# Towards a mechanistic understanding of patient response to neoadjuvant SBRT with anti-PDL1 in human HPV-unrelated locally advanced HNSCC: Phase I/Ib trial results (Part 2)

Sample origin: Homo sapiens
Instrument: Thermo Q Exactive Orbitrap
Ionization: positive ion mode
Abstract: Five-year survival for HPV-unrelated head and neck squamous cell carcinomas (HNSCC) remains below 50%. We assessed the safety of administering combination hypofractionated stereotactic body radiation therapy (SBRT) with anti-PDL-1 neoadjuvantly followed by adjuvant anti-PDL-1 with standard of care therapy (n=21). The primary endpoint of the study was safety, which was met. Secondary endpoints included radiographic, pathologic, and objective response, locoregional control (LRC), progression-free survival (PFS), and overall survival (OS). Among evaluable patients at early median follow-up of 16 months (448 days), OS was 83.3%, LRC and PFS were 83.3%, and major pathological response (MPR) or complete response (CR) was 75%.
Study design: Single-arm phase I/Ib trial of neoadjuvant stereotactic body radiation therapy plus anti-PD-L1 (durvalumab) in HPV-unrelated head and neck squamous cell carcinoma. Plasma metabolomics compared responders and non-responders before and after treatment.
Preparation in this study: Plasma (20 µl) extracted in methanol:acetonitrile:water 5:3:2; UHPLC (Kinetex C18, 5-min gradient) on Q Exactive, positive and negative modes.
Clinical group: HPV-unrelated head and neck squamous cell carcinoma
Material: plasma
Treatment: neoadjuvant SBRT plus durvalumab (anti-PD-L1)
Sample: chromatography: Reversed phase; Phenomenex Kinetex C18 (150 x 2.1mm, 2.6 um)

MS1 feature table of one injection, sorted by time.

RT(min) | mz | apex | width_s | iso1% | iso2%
2.33 | 103.131 | 7.0e3 | 9 | - | -
2.34 | 81.045 | 1.3e5 | 2 | - | -
2.34 | 113.071 | 1.0e5 | 2 | - | -
2.34 | 166.097 | 1.4e4 | 7 | - | -
2.34 | 76.039 | 6.1e3 | 6 | - | -
2.34 | 793.558 | 5.4e3 | 4 | - | -
2.36 | 226.951 | 5.1e3 | 4 | - | -
2.38 | 524.274 | 1.2e4 | 5 | - | -
2.38 | 510.354 | 5.1e3 | 2 | - | -
2.38 | 81.045 | 7.5e4 | 2 | - | -
2.38 | 113.071 | 5.3e4 | 2 | - | -
2.38 | 144.838 | 9.1e3 | 4 | - | -
2.39 | 803.538 | 5.6e3 | 16 | - | -
2.39 | 219.872 | 5.4e3 | 6 | - | -
2.40 | 502.292 | 4.1e4 | 4 | 32 | -
2.40 | 352.357 | 1.1e4 | 3 | - | -
2.40 | 452.276 | 5.3e3 | 3 | - | -
2.40 | 770.565 | 4.0e3 | 4 | - | -
2.40 | 132.035 | 5.2e3 | 12 | - | -
2.40 | 796.076 | 3.5e3 | 3 | - | -
2.41 | 145.023 | 9.1e3 | 4 | - | -
2.41 | 299.258 | 7.5e3 | 7 | - | -
2.41 | 619.490 | 5.8e3 | 6 | - | -
2.41 | 90.507 | 4.8e3 | 16 | - | -
2.42 | 783.068 | 4.0e3 | 4 | - | -
2.42 | 145.031 | 7.6e3 | 8 | - | -
2.43 | 327.250 | 8.6e3 | 3 | - | -
2.43 | 131.956 | 7.6e3 | 3 | - | -
2.43 | 322.294 | 6.9e3 | 2 | - | -
2.43 | 106.039 | 3.5e3 | 12 | - | -
2.44 | 528.307 | 6.1e3 | 3 | - | -
2.44 | 236.998 | 3.4e3 | 5 | - | -
2.44 | 148.981 | 5.3e3 | 4 | - | -
2.47 | 542.323 | 3.3e4 | 4 | 24 | -
2.47 | 525.373 | 1.1e4 | 7 | - | -
2.47 | 564.305 | 1.0e4 | 4 | - | -
2.47 | 84.057 | 1.0e4 | 2 | - | -
2.47 | 96.922 | 7.7e3 | 16 | - | -
2.47 | 79.990 | 7.0e3 | 6 | - | -
2.47 | 312.325 | 6.6e3 | 3 | - | -
2.47 | 744.552 | 6.2e3 | 7 | - | -
2.47 | 809.649 | 5.4e3 | 12 | - | -
2.47 | 143.974 | 4.4e3 | 5 | - | -
2.47 | 140.011 | 4.4e3 | 15 | - | -
2.47 | 864.519 | 3.9e3 | 10 | - | -
2.47 | 112.896 | 3.7e3 | 4 | - | -
2.47 | 305.302 | 3.0e3 | 4 | - | -
2.47 | 771.571 | 2.6e3 | 3 | - | -
2.48 | 478.292 | 6.0e4 | 5 | 27 | -
2.48 | 281.247 | 4.8e3 | 10 | - | -
2.48 | 176.143 | 4.5e3 | 9 | - | -
2.48 | 522.354 | 3.5e3 | 6 | - | -
2.48 | 90.072 | 3.3e3 | 5 | - | -
2.48 | 119.089 | 2.8e3 | 5 | - | -
2.49 | 500.274 | 1.7e4 | 5 | 32 | -
2.49 | 795.572 | 6.7e3 | 23 | - | -
2.49 | 522.255 | 5.4e3 | 3 | - | -
2.49 | 359.239 | 4.6e3 | 5 | - | -
2.49 | 862.508 | 4.4e3 | 8 | - | -
2.49 | 774.597 | 3.6e3 | 11 | - | -
2.49 | 807.066 | 2.9e3 | 8 | - | -
2.50 | 133.960 | 2.9e3 | 6 | - | -
2.51 | 81.045 | 4.7e4 | 2 | - | -
2.51 | 113.071 | 3.9e4 | 2 | - | -
2.51 | 762.591 | 2.2e4 | 9 | 21 | -
2.51 | 145.023 | 3.5e3 | 3 | - | -
2.51 | 764.522 | 3.5e3 | 8 | - | -
2.51 | 129.066 | 2.8e3 | 14 | - | -
2.51 | 524.370 | 3.8e4 | 11 | - | -
2.51 | 546.352 | 1.0e4 | 8 | - | -
2.51 | 139.915 | 6.6e3 | 3 | - | -
2.51 | 689.557 | 6.4e3 | 2 | - | -
2.51 | 760.639 | 5.9e3 | 15 | - | -
2.51 | 744.587 | 5.8e3 | 7 | - | -
2.51 | 158.964 | 5.6e3 | 14 | - | -
2.51 | 793.557 | 5.3e3 | 41 | - | -
2.51 | 360.362 | 4.9e3 | 4 | - | -
2.51 | 820.524 | 4.9e3 | 9 | - | -
2.51 | 835.663 | 4.4e3 | 10 | - | -
2.51 | 733.612 | 4.3e3 | 8 | - | -
2.51 | 145.127 | 4.1e3 | 8 | - | -
2.51 | 809.082 | 3.6e3 | 3 | - | -
2.51 | 790.621 | 3.6e3 | 5 | - | -
2.51 | 820.580 | 3.2e3 | 4 | - | -
2.51 | 132.102 | 2.6e3 | 23 | - | -
2.51 | 375.213 | 2.2e3 | 3 | - | -
2.51 | 120.102 | 1.9e3 | 6 | - | -
2.52 | 104.107 | 1.5e4 | 7 | - | -
2.53 | 110.071 | 3.8e3 | 5 | - | -
2.53 | 94.065 | 3.6e3 | 11 | - | -
2.54 | 797.083 | 4.6e3 | 6 | - | -
2.54 | 142.123 | 2.1e3 | 8 | - | -
2.56 | 468.308 | 7.1e3 | 5 | - | -
2.56 | 781.051 | 2.8e3 | 4 | - | -
2.56 | 600.467 | 2.8e3 | 6 | - | -
2.56 | 773.652 | 2.5e3 | 19 | - | -
2.56 | 104.952 | 1.7e3 | 3 | - | -
2.57 | 107.070 | 3.4e3 | 5 | - | -
2.57 | 112.519 | 2.7e3 | 6 | - | -
2.57 | 116.143 | 2.6e3 | 6 | - | -
